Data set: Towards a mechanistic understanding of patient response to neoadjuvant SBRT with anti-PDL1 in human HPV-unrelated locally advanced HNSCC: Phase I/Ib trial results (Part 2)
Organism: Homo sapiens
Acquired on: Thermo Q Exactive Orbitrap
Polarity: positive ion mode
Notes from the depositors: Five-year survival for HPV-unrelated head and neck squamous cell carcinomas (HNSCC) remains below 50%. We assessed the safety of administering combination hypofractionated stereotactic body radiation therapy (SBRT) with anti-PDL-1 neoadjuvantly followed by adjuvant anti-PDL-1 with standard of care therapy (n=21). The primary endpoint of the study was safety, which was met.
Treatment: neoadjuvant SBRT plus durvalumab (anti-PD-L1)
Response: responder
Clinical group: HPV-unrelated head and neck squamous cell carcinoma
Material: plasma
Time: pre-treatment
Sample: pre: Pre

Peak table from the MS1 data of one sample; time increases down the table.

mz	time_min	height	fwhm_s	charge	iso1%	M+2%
129.053	0.05	2.8e4	8	-	-	-
129.138	0.05	1.9e4	3	-	-	-
153.139	0.05	2.0e4	3	-	-	-
202.012	0.06	2.5e4	3	-	-	-
296.863	0.06	2.0e4	2	-	-	-
134.081	0.07	1.9e4	2	-	-	-
234.170	0.07	1.9e4	4	-	-	-
94.546	0.09	3.1e4	7	-	-	-
173.080	0.09	2.3e4	6	-	-	-
342.015	0.09	2.2e4	4	-	-	-
221.994	0.09	1.9e4	4	-	-	-
108.517	0.10	2.1e5	33	-	-	-
99.014	0.10	6.3e4	3	-	-	-
88.023	0.10	2.4e4	7	-	-	-
252.174	0.10	2.2e4	3	-	-	-
72.937	0.11	2.3e4	5	-	-	-
173.030	0.11	2.1e4	7	-	-	-
114.066	0.12	2.9e4	16	-	-	-
151.075	0.12	2.4e4	27	-	-	-
254.050	0.12	2.1e4	4	-	-	-
198.978	0.12	1.8e4	5	-	-	-
159.006	0.13	2.4e4	2	-	-	-
213.023	0.13	2.2e4	3	-	-	-
124.978	0.13	2.1e4	7	-	-	-
241.216	0.13	2.0e4	7	-	-	-
101.011	0.13	3.8e4	2	-	-	-
133.927	0.13	2.1e4	2	-	-	-
197.000	0.13	2.1e4	4	-	-	-
195.138	0.14	2.3e4	9	-	-	-
137.079	0.14	1.6e4	3	-	-	-
214.988	0.15	2.4e4	18	-	-	-
223.096	0.15	2.0e4	3	-	-	-
227.010	0.15	1.9e5	23	-	-	-
228.007	0.15	1.0e5	16	-	-	-
86.079	0.15	2.6e4	9	-	-	-
128.971	0.15	2.4e4	4	-	-	-
185.153	0.15	2.3e4	14	-	-	-
153.139	0.15	2.2e4	4	-	-	-
133.530	0.17	2.6e4	4	-	-	-
209.028	0.17	2.1e4	4	-	-	-
135.101	0.17	2.1e4	4	-	-	-
180.950	0.18	2.7e4	22	-	-	-
202.012	0.18	2.2e4	4	-	-	-
125.060	0.18	2.2e4	11	-	-	-
127.112	0.18	2.1e4	8	-	-	-
94.545	0.18	2.1e4	2	-	-	-
129.053	0.18	2.1e4	10	-	-	-
101.011	0.19	3.0e4	4	-	-	-
113.107	0.19	2.4e4	7	-	-	-
122.096	0.19	1.8e4	3	-	-	-
200.012	0.20	2.8e4	7	-	-	-
182.947	0.20	2.8e4	4	-	-	-
152.036	0.20	2.5e4	27	-	-	-
171.138	0.20	2.4e4	25	-	-	-
164.067	0.20	2.3e4	6	-	-	-
193.999	0.20	2.2e4	3	-	-	-
160.097	0.20	2.1e4	10	-	-	-
342.015	0.20	1.9e4	12	-	-	-
121.971	0.20	1.9e4	7	-	-	-
235.169	0.22	2.2e4	10	-	-	-
202.974	0.22	3.2e4	13	-	-	-
200.991	0.22	2.6e4	2	-	-	-
116.082	0.22	2.3e4	10	-	-	-
213.023	0.22	2.2e4	4	-	-	-
201.991	0.22	2.0e4	3	-	-	-
159.084	0.22	1.9e4	2	-	-	-
101.011	0.23	3.0e4	7	-	-	-
157.948	0.23	2.4e4	7	-	-	-
253.070	0.23	2.4e4	3	-	-	-
161.003	0.23	2.2e4	10	-	-	-
173.079	0.23	2.1e4	9	-	-	-
168.123	0.23	2.0e4	4	-	-	-
99.014	0.23	6.1e4	5	-	-	-
138.480	0.24	2.4e4	3	-	-	-
212.944	0.24	2.1e4	7	-	-	-
155.070	0.26	2.1e4	2	-	-	-
174.112	0.27	2.1e4	2	-	-	-
173.030	0.27	1.9e4	5	-	-	-
159.964	0.27	1.9e4	2	-	-	-
234.170	0.27	1.7e4	6	-	-	-
102.536	0.27	3.4e4	10	-	-	-
123.117	0.27	2.0e4	4	-	-	-
211.044	0.27	2.0e4	9	-	-	-
138.980	0.27	1.9e4	5	-	-	-
124.977	0.27	1.8e4	6	-	-	-
252.943	0.27	1.8e4	6	-	-	-
110.522	0.28	8.1e4	10	-	-	-
85.028	0.28	2.2e4	13	-	-	-
159.006	0.28	2.2e4	8	-	-	-
209.028	0.28	2.0e4	4	-	-	-
281.922	0.28	1.7e4	3	-	-	-
187.931	0.30	2.9e4	13	-	-	-
213.185	0.30	2.3e4	5	-	-	-
91.050	0.30	2.1e4	8	-	-	-
99.014	0.32	6.5e4	6	-	-	-
166.999	0.32	2.3e4	12	-	-	-
112.520	0.32	8.9e4	17	-	-	-
237.221	0.32	1.7e4	2	-	-	-
135.101	0.33	2.5e4	6	-	-	-
183.138	0.33	2.3e4	6	-	-	-
97.969	0.33	2.1e4	12	-	-	-
112.076	0.33	2.5e4	20	-	-	-
69.070	0.33	2.4e4	18	-	-	-
195.138	0.33	2.2e4	8	-	-	-
173.081	0.33	2.2e4	4	-	-	-
200.991	0.33	2.0e4	6	-	-	-
83.536	0.33	1.8e4	2	-	-	-
118.065	0.33	1.7e4	5	-	-	-
204.989	0.34	2.9e4	25	-	-	-
126.091	0.34	2.3e4	21	-	-	-
113.107	0.34	2.2e4	10	-	-	-
173.117	0.34	2.0e4	4	-	-	-
177.956	0.34	1.9e4	5	-	-	-
159.965	0.34	1.9e4	3	-	-	-
145.980	0.35	3.0e4	16	-	-	-
181.993	0.35	1.7e4	3	-	-	-
101.012	0.35	3.1e4	6	-	-	-
115.039	0.36	2.0e4	8	-	-	-
157.948	0.37	1.9e4	5	-	-	-
99.014	0.37	5.3e4	2	-	-	-
213.185	0.37	2.0e4	3	-	-	-
157.994	0.38	3.2e4	2	-	-	-
101.011	0.38	3.0e4	7	-	-	-
155.070	0.38	2.9e4	15	-	-	-
70.492	0.38	2.2e4	4	-	-	-
166.004	0.38	2.1e4	5	-	-	-
97.040	0.38	2.4e4	17	-	-	-
230.982	0.39	3.7e4	11	-	-	-
217.954	0.39	2.9e4	10	-	-	-
146.961	0.39	2.8e4	24	-	-	-
135.926	0.39	2.4e4	9	-	-	-
202.012	0.39	2.3e4	11	-	-	-
305.017	0.39	2.2e4	4	-	-	-
271.226	0.39	2.0e4	4	-	-	-
72.937	0.39	1.9e4	3	-	-	-
99.013	0.40	5.2e4	2	-	-	-
85.028	0.40	2.3e4	2	-	-	-
125.060	0.40	2.2e4	13	-	-	-
161.003	0.41	2.5e4	12	-	-	-
137.096	0.41	2.4e4	16	-	-	-
160.097	0.41	2.0e4	10	-	-	-
83.037	0.41	2.0e4	4	-	-	-
111.044	0.41	1.8e4	3	-	-	-
138.055	0.42	2.7e4	23	-	-	-
99.014	0.42	5.3e4	3	-	-	-
123.080	0.42	3.1e4	19	-	-	-
127.039	0.42	2.7e4	21	-	-	-
157.974	0.42	2.2e4	7	-	-	-
215.010	0.42	2.1e4	3	-	-	-
168.123	0.42	2.1e4	3	-	-	-
165.091	0.42	2.0e4	3	-	-	-
324.882	0.43	2.9e4	11	-	-	-
116.524	0.43	2.7e4	3	-	-	-
214.988	0.43	2.5e4	12	-	-	-
114.066	0.43	2.2e4	9	-	-	-
200.991	0.43	2.1e4	2	-	-	-
290.887	0.43	2.1e4	9	-	-	-
242.042	0.43	2.0e4	5	-	-	-
198.978	0.43	2.0e4	5	-	-	-
235.169	0.43	2.4e4	11	-	-	-
207.985	0.43	2.4e4	12	-	-	-
99.092	0.43	2.4e4	8	-	-	-
174.112	0.43	2.1e4	5	-	-	-
173.117	0.43	2.1e4	4	-	-	-
126.091	0.44	2.3e4	9	-	-	-
134.081	0.44	2.3e4	5	-	-	-
126.128	0.44	2.0e4	9	-	-	-
213.185	0.44	1.9e4	3	-	-	-
127.112	0.45	2.2e4	14	-	-	-
83.536	0.45	2.2e4	2	-	-	-
135.926	0.45	2.0e4	7	-	-	-
135.102	0.45	2.0e4	7	-	-	-
159.006	0.46	2.5e4	9	-	-	-
252.174	0.46	2.2e4	6	-	-	-
126.055	0.46	2.2e4	6	-	-	-
135.117	0.46	2.2e4	15	-	-	-
211.044	0.46	2.1e4	6	-	-	-
84.960	0.46	2.0e4	6	-	-	-
99.014	0.47	5.5e4	3	-	-	-
138.480	0.47	2.8e4	5	-	-	-
323.885	0.47	2.5e4	3	-	-	-
85.028	0.47	2.2e4	2	-	-	-
177.956	0.47	2.2e4	10	-	-	-
136.925	0.47	2.1e4	7	-	-	-
221.994	0.47	2.1e4	7	-	-	-
135.080	0.47	2.1e4	4	-	-	-
201.991	0.47	1.7e4	2	-	-	-
101.012	0.47	3.1e4	8	-	-	-
326.937	0.47	2.6e4	9	-	-	-
138.980	0.47	2.5e4	7	-	-	-
209.153	0.47	2.4e4	12	-	-	-
69.070	0.47	2.2e4	4	-	-	-
234.170	0.47	2.0e4	3	-	-	-
202.012	0.47	1.9e4	5	-	-	-
129.091	0.47	1.9e4	3	-	-	-
185.153	0.48	2.0e4	9	-	-	-
197.000	0.48	1.9e4	3	-	-	-
91.050	0.49	2.0e4	8	-	-	-
198.978	0.50	2.1e4	3	-	-	-
123.117	0.50	2.6e4	14	-	-	-
153.936	0.50	2.3e4	15	-	-	-
241.216	0.50	2.2e4	9	-	-	-
117.980	0.50	2.2e4	7	-	-	-
159.084	0.51	2.5e4	16	-	-	-
166.004	0.52	2.1e4	2	-	-	-
138.480	0.53	2.3e4	3	-	-	-
174.112	0.53	2.1e4	4	-	-	-
143.107	0.53	2.5e4	24	-	-	-
157.122	0.54	2.7e4	22	-	-	-
187.931	0.54	2.5e4	7	-	-	-
132.066	0.54	2.5e4	18	-	-	-
156.997	0.54	2.4e4	5	-	-	-
129.053	0.55	2.2e4	19	-	-	-
114.066	0.55	2.1e4	3	-	-	-
180.950	0.56	2.9e5	2	-	-	-
182.947	0.56	2.4e5	2	-	-	-
110.522	0.56	9.6e4	16	-	-	-
102.509	0.56	5.4e4	1	-	-	-
153.948	0.57	3.1e5	2	-	-	-
167.963	0.57	2.5e5	2	-	-	-
169.960	0.57	1.4e5	1	-	-	-
171.959	0.57	1.2e5	2	-	-	-
99.014	0.57	9.2e4	1	-	-	-
89.507	0.57	2.9e5	2	-	-	-
279.910	0.57	2.6e5	2	-	-	-
136.062	0.57	1.6e5	2	-	-	-
312.942	0.57	1.2e5	2	-	-	-
314.943	0.57	1.2e5	3	-	-	-
121.958	0.57	1.1e5	1	-	-	-
108.067	0.57	1.0e5	2	-	-	-
74.032	0.58	3.8e5	1	-	-	-
271.916	0.58	3.0e5	2	-	-	-
315.941	0.58	2.8e5	3	-	-	-
279.924	0.58	2.2e5	3	-	-	-
186.018	0.58	2.2e5	3	-	-	-
263.946	0.58	1.7e5	2	-	-	-
222.899	0.58	8.9e4	2	-	-	-
316.914	0.58	6.3e4	2	-	-	-
142.052	0.58	4.2e5	3	-	-	-
158.981	0.58	2.1e5	2	-	-	-
138.511	0.58	2.0e5	2	-	-	-
144.992	0.58	1.2e5	3	-	-	-
168.025	0.58	1.2e5	2	-	-	-
115.028	0.58	1.2e5	2	-	-	-
155.013	0.58	1.1e5	2	-	-	-
91.527	0.58	1.1e5	3	-	-	-
284.986	0.58	1.0e5	1	-	-	-
305.912	0.58	8.4e4	3	-	-	-
71.530	0.58	8.0e4	3	-	-	-
165.067	0.59	4.3e5	3	-	-	-
84.037	0.59	3.5e5	2	-	-	-
247.948	0.59	3.3e5	2	-	-	-
159.017	0.59	3.2e5	3	-	-	-
272.961	0.59	3.0e5	2	-	-	-
299.971	0.59	2.5e5	3	-	-	-
254.986	0.59	2.4e5	2	-	-	-
229.937	0.59	2.4e5	3	-	-	-
181.028	0.59	2.4e5	3	-	-	-
256.983	0.59	2.3e5	2	-	-	-
359.895	0.59	2.3e5	2	-	-	-
117.990	0.59	2.3e5	3	-	-	-
198.011	0.59	2.3e5	3	-	-	-
299.962	0.59	2.2e5	2	-	-	-
442.877	0.59	2.2e5	2	-	-	-
375.872	0.59	1.9e5	2	-	-	-
101.053	0.59	1.9e5	2	-	-	-
80.988	0.59	1.6e5	3	-	-	-
247.912	0.59	1.6e5	2	-	-	-
394.973	0.59	1.6e5	2	-	-	-
231.935	0.59	1.6e5	2	-	-	-
325.951	0.59	1.5e5	2	-	-	-
86.993	0.59	1.5e5	2	-	-	-
161.014	0.59	1.5e5	2	-	-	-
244.946	0.59	1.4e5	3	-	-	-
302.003	0.59	1.4e5	2	-	-	-
127.003	0.59	1.3e5	2	-	-	-
249.945	0.59	1.3e5	2	-	-	-
235.952	0.59	1.3e5	2	-	-	-
211.039	0.59	1.3e5	2	-	-	-
260.935	0.59	1.2e5	2	-	-	-
195.061	0.59	1.1e5	2	-	-	-
489.853	0.59	1.1e5	2	-	-	-
361.892	0.59	1.1e5	1	-	-	-
371.957	0.59	1.0e5	2	-	-	-
119.988	0.59	9.4e4	2	-	-	-
372.924	0.59	9.0e4	2	-	-	-
263.933	0.59	7.8e4	2	-	-	-
297.955	0.59	7.3e4	2	-	-	-
234.961	0.59	4.0e5	3	-	-	-
410.950	0.59	2.9e5	2	-	-	-
346.908	0.59	2.6e5	3	-	-	-
218.984	0.59	2.4e5	3	-	-	-
170.066	0.59	2.4e5	3	-	-	-
499.882	0.59	2.3e5	3	-	-	-
260.924	0.59	2.3e5	3	-	-	-
142.071	0.59	1.8e5	2	-	-	-
273.916	0.59	1.5e5	3	-	-	-
231.970	0.59	1.4e5	3	-	-	-
155.505	0.59	1.4e5	2	-	-	-
572.836	0.59	1.3e5	2	-	-	-
483.904	0.59	1.3e5	2	-	-	-
170.041	0.59	1.2e5	2	-	-	-
103.532	0.59	1.2e5	3	-	-	-
88.953	0.59	1.1e5	2	-	-	-
177.051	0.59	1.1e5	2	-	-	-
225.029	0.59	1.1e5	2	-	-	-
126.536	0.59	9.0e4	2	-	-	-
95.542	0.59	8.2e4	2	-	-	-
142.976	0.59	7.1e4	2	-	-	-
147.990	0.60	4.4e5	3	-	-	-
74.033	0.60	4.2e5	2	-	-	-
458.855	0.60	3.9e5	3	-	-	-
344.875	0.60	3.2e5	3	-	-	-
274.914	0.60	3.1e5	3	-	-	-
362.886	0.60	2.7e5	2	-	-	-
328.897	0.60	2.7e5	2	-	-	-
184.003	0.60	2.6e5	3	-	-	-
263.925	0.60	2.5e5	3	-	-	-
140.002	0.60	2.5e5	3	-	-	-
300.963	0.60	1.6e5	2	-	-	-
333.447	0.60	1.5e5	2	-	-	-
72.028	0.60	1.4e5	3	-	-	-
251.929	0.60	1.4e5	3	-	-	-
68.982	0.60	1.4e5	2	-	-	-
243.959	0.60	1.4e5	2	-	-	-
158.049	0.60	1.3e5	3	-	-	-
105.021	0.60	1.3e5	2	-	-	-
197.041	0.60	1.3e5	3	-	-	-
92.024	0.60	1.2e5	3	-	-	-
292.925	0.60	1.2e5	3	-	-	-
139.527	0.60	1.1e5	1	-	-	-
158.012	0.60	1.1e5	2	-	-	-
71.011	0.60	1.1e5	2	-	-	-
177.007	0.60	1.0e5	3	-	-	-
88.528	0.60	9.7e4	2	-	-	-
92.043	0.60	9.1e4	2	-	-	-
112.519	0.60	8.3e4	4	-	-	-
114.026	0.60	7.9e4	2	-	-	-
213.018	0.60	4.1e5	3	-	-	-
259.937	0.60	3.9e5	3	-	-	-
168.010	0.60	3.8e5	3	-	-	-
165.051	0.60	3.0e5	3	-	-	-
72.009	0.60	2.9e5	3	-	-	-
186.044	0.60	2.6e5	3	-	-	-
136.008	0.60	2.4e5	2	-	-	-
426.928	0.60	2.4e5	3	-	-	-
105.003	0.60	2.2e5	3	-	-	-
159.024	0.60	2.1e5	2	-	-	-
474.832	0.60	2.0e5	3	-	-	-
111.549	0.60	2.0e5	4	-	-	-
126.983	0.60	1.9e5	3	-	-	-
106.029	0.60	1.7e5	3	-	-	-
146.499	0.60	1.7e5	2	-	-	-
312.934	0.60	1.6e5	2	-	-	-
218.948	0.60	1.4e5	2	-	-	-
203.059	0.60	1.4e5	2	-	-	-
515.859	0.60	1.4e5	2	-	-	-
93.024	0.60	1.4e5	3	-	-	-
134.991	0.60	1.3e5	1	-	-	-
70.511	0.60	1.2e5	2	-	-	-
117.022	0.60	1.1e5	2	-	-	-
157.004	0.60	9.8e4	2	-	-	-
389.894	0.60	8.8e4	2	-	-	-
412.862	0.61	4.2e5	1	-	-	-
116.070	0.61	4.0e5	3	-	-	-
143.011	0.61	3.2e5	4	-	-	-
231.065	0.61	2.9e5	2	-	-	-
396.885	0.61	2.6e5	2	-	-	-
284.938	0.61	2.6e5	2	-	-	-
81.014	0.61	2.5e5	4	-	-	-
93.015	0.61	2.1e5	3	-	-	-
104.532	0.61	1.2e5	4	-	-	-
92.541	0.61	1.0e5	2	-	-	-
278.893	0.61	4.3e5	1	-	-	-
480.849	0.61	4.1e5	1	-	-	-
97.534	0.61	4.0e5	3	-	-	-
548.837	0.61	3.9e5	1	-	-	-
464.872	0.61	3.9e5	1	-	-	-
104.523	0.61	3.7e5	3	-	-	-
300.915	0.61	3.6e5	1	-	-	-
113.035	0.61	3.5e5	3	-	-	-
752.799	0.61	2.8e5	1	-	-	-
109.042	0.61	2.8e5	4	-	-	-
346.880	0.61	2.8e5	1	-	-	-
101.528	0.61	2.8e5	4	-	-	-
177.996	0.61	2.6e5	2	-	-	-
157.028	0.61	2.6e5	4	-	-	-
291.976	0.61	2.5e5	1	-	-	-
321.034	0.61	2.4e5	1	-	-	-
253.047	0.61	2.3e5	2	-	-	-
668.834	0.61	2.3e5	1	-	-	-
129.052	0.61	2.0e5	3	-	-	-
414.867	0.61	1.8e5	3	-	-	-
332.947	0.61	1.7e5	1	-	-	-
389.021	0.61	1.7e5	2	-	-	-
115.087	0.61	1.6e5	3	-	-	-
124.544	0.61	1.6e5	4	-	-	-
182.902	0.61	1.0e5	2	-	-	-
286.897	0.61	9.1e4	1	-	-	-
261.961	0.62	3.9e5	2	-	-	-
